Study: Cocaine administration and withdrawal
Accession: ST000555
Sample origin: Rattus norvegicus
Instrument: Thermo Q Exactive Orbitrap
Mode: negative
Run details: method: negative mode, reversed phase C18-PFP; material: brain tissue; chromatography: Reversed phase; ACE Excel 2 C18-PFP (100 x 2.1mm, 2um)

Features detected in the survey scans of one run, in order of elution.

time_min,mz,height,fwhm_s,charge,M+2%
0.71,714.0,1.0e4,2,-,-
0.71,138.1,5.7e3,3,-,-
0.71,714.8,3.1e4,2,-,-
0.71,882.7,3.0e4,2,-,-
0.71,876.1,1.4e4,3,-,-
0.71,707.9,1.4e4,3,-,-
0.71,692.2,1.3e4,2,-,-
0.72,600.6,9.8e3,3,-,-
0.73,868.2,6.4e3,2,-,-
0.73,152.2,6.2e3,2,-,-
0.73,194.1,6.2e3,3,-,-
0.73,533.0,9.0e3,3,-,-
0.74,490.9,1.2e4,2,-,-
0.74,850.8,1.0e4,2,1,-
0.74,522.4,9.1e3,2,-,-
0.74,309.3,6.3e3,3,-,-
0.75,323.1,3.7e4,3,-,-
0.75,281.0,3.2e4,2,-,-
0.75,697.1,2.8e4,2,-,-
0.75,247.0,1.9e4,2,1,21
0.75,874.9,1.2e4,2,-,-
0.75,401.1,1.1e4,2,1,-
0.75,709.0,9.9e3,2,-,-
0.75,953.9,7.5e3,2,-,-
0.75,607.0,6.3e3,2,-,-
0.75,520.0,6.0e3,3,-,-
0.75,877.0,6.0e3,3,-,-
0.75,588.1,5.9e3,3,-,-
0.75,665.1,5.7e3,2,1,-
0.75,355.2,3.1e4,2,1,-
0.75,354.2,2.7e4,3,-,-
0.75,439.2,2.4e4,3,1,-
0.75,291.1,2.1e4,2,-,-
0.75,523.2,1.5e4,3,-,-
0.75,707.1,1.4e4,3,-,-
0.75,611.9,1.2e4,2,-,-
0.75,664.8,1.1e4,3,1,-
0.75,187.1,1.0e4,7,-,-
0.75,292.1,9.6e3,3,-,-
0.75,696.1,7.9e3,3,-,-
0.75,530.1,7.7e3,3,-,-
0.75,206.1,7.1e3,2,-,-
0.75,215.1,6.5e3,3,-,-
0.76,561.9,2.5e4,2,-,-
0.76,362.1,1.7e4,2,-,-
0.76,283.2,1.5e4,3,1,-
0.76,188.1,1.0e4,3,-,-
0.77,375.1,2.5e4,3,-,-
0.77,220.1,1.0e4,3,-,-
0.77,400.2,6.2e3,3,-,-
0.78,658.1,2.6e4,7,1,-
0.78,485.0,2.0e4,5,1,16
0.78,606.1,6.3e3,3,-,-
0.78,225.1,2.8e4,3,1,16
0.78,367.2,2.2e4,5,1,-
0.78,233.1,1.6e4,3,1,-
0.79,144.1,2.1e4,2,-,-
0.79,648.2,1.1e4,2,-,-
0.79,420.0,9.7e3,2,-,-
0.79,228.1,9.5e3,3,-,-
0.79,649.2,9.3e3,3,-,-
0.79,230.1,7.8e3,4,-,-
0.79,869.0,5.7e3,3,-,-
0.80,278.1,3.5e4,2,1,-
0.80,532.1,2.1e4,3,1,-
0.80,448.2,1.5e4,2,1,25
0.80,538.2,1.3e4,3,-,-
0.80,528.0,1.3e4,2,-,-
0.80,531.4,1.1e4,2,-,-
0.80,372.1,7.9e3,3,-,-
0.80,478.9,7.7e3,3,-,-
0.80,705.9,6.4e3,4,-,-
0.80,527.1,5.8e3,4,-,-
0.81,251.2,3.6e4,2,-,-
0.81,316.2,3.1e4,3,1,15
0.81,351.1,2.0e4,2,1,-
0.81,216.2,1.6e4,2,1,-
0.81,464.1,1.5e4,2,1,-
0.81,259.2,1.3e4,2,1,-
0.81,242.2,1.3e4,2,-,-
0.81,196.1,1.2e4,2,-,-
0.81,529.1,1.2e4,2,1,-
0.81,545.2,1.1e4,2,1,-
0.81,274.2,1.1e4,2,-,-
0.81,421.0,1.0e4,2,1,-
0.81,398.2,9.7e3,2,-,-
0.81,443.0,9.1e3,6,-,-
0.81,313.1,9.1e3,2,-,-
0.81,275.1,8.5e3,2,1,-
0.81,302.2,7.9e3,2,-,-
0.81,492.4,7.2e3,3,-,-
0.81,414.0,7.1e3,2,-,-
0.81,441.1,7.1e3,3,-,-
0.81,610.2,6.8e3,2,-,-
0.81,240.2,6.3e3,3,-,-
0.81,286.1,6.1e3,2,-,-
0.81,289.1,5.9e3,3,-,-
0.81,239.2,1.5e4,2,-,-
0.81,470.0,1.4e4,2,1,-
0.81,296.2,8.7e3,2,-,-
0.81,484.2,8.4e3,5,-,-
0.81,262.1,7.9e3,2,-,-
0.81,518.0,7.2e3,2,-,-
0.81,691.3,6.7e3,3,-,-
0.81,706.1,6.4e3,6,-,-
0.81,468.1,5.8e3,3,-,-
0.82,756.7,2.8e4,3,1,16
0.82,435.0,1.0e4,2,1,-
0.82,267.2,8.4e3,2,1,-
0.82,630.9,6.1e3,3,-,-
0.82,469.1,5.9e3,3,-,-
0.82,795.0,5.7e3,3,-,-
0.83,335.2,1.8e4,4,1,-
0.83,171.1,1.1e4,2,-,-
0.83,760.1,5.8e3,3,1,-
0.83,425.1,3.2e4,3,-,-
0.83,256.2,2.7e4,3,-,-
0.83,601.2,2.0e4,5,1,-
0.83,839.3,6.2e3,3,-,-
0.84,383.2,2.6e4,3,1,6
0.84,424.4,1.1e4,3,-,-
0.84,181.1,6.9e3,4,-,-
0.84,201.1,6.0e3,4,-,-
0.85,844.9,8.2e3,3,-,-
0.85,705.1,6.0e3,2,-,-
0.86,892.9,2.1e4,2,1,15
0.86,950.3,6.8e3,3,1,-
0.86,718.7,6.6e3,4,-,-
0.87,701.1,1.1e4,2,1,-
0.87,620.1,1.0e4,2,1,11
0.87,700.2,7.4e3,2,-,-
0.87,197.1,3.6e4,2,1,-
0.87,196.2,1.5e4,2,-,-
0.87,292.2,8.6e3,2,-,-
0.87,125.1,6.5e3,2,-,-
0.88,266.1,2.3e4,2,1,8
0.88,215.1,1.2e4,2,-,-
0.88,194.1,1.1e4,6,-,-
0.88,683.1,8.5e3,2,-,-
0.88,325.2,8.2e3,4,-,-
0.89,222.1,3.7e4,2,1,-
0.89,236.1,1.1e4,4,-,-
0.90,359.0,2.8e4,2,1,5
0.90,276.1,7.1e3,2,1,-
0.90,373.9,6.5e3,2,-,-
0.91,455.9,2.1e4,2,1,10
0.91,647.1,9.3e3,3,1,-
0.91,208.1,9.2e3,6,1,-
0.92,387.0,2.8e4,2,1,-
0.92,817.1,2.4e4,2,1,11
0.92,262.1,9.9e3,2,-,-
0.92,414.0,7.8e3,2,-,-
0.93,172.1,7.5e3,3,-,-
0.94,763.2,1.5e4,10,-,-
0.94,587.1,1.1e4,3,1,-
0.94,820.1,7.9e3,3,1,14
0.94,839.1,7.1e3,2,1,17
0.94,332.1,6.4e3,4,-,-
0.94,838.2,5.9e3,2,-,-
0.94,710.9,1.9e4,3,1,12
0.94,605.0,1.5e4,3,1,9
0.94,545.3,8.5e3,2,-,-
0.95,318.1,1.0e4,2,1,-
0.97,461.1,1.2e4,3,1,9
0.97,612.1,3.4e4,2,1,11
0.97,393.1,2.5e4,2,1,-
0.97,222.1,9.7e3,2,-,-
0.97,199.2,8.8e3,3,-,-
0.98,333.1,1.0e4,2,1,-
0.98,831.1,8.8e3,3,-,-
0.98,654.1,7.1e3,2,1,14
0.98,228.2,7.1e3,2,-,-
0.98,513.2,7.1e3,3,1,-
0.99,540.1,9.7e3,2,1,-
1.00,123.0,1.2e4,2,-,-
1.00,167.1,1.2e4,3,-,-
1.00,265.1,1.1e4,2,-,-
1.00,346.2,9.6e3,2,-,-
1.01,949.1,1.5e4,2,1,16
1.01,710.9,1.4e4,3,-,-
1.01,871.1,6.2e3,2,1,-
1.01,263.1,5.7e3,3,-,-
1.02,357.1,1.3e4,2,-,-
1.02,187.1,1.1e4,3,1,-
1.02,205.1,7.8e3,3,-,-
1.02,589.1,6.3e3,2,-,-
1.02,545.3,5.8e3,3,1,-
1.03,971.1,2.6e4,2,1,20
1.03,245.2,2.0e4,2,1,-
1.03,647.1,8.4e3,2,1,10
1.04,487.0,1.6e4,2,1,5
1.05,111.1,1.2e4,2,-,-
1.05,847.2,1.1e4,2,-,-
1.05,587.0,7.7e3,4,1,-
1.05,372.1,2.5e4,2,1,14
1.05,243.0,2.0e4,3,1,-
1.06,255.2,1.4e4,5,1,12
1.06,858.1,1.3e4,2,1,22
1.06,441.2,7.3e3,2,1,16
1.07,147.1,2.8e4,3,-,-
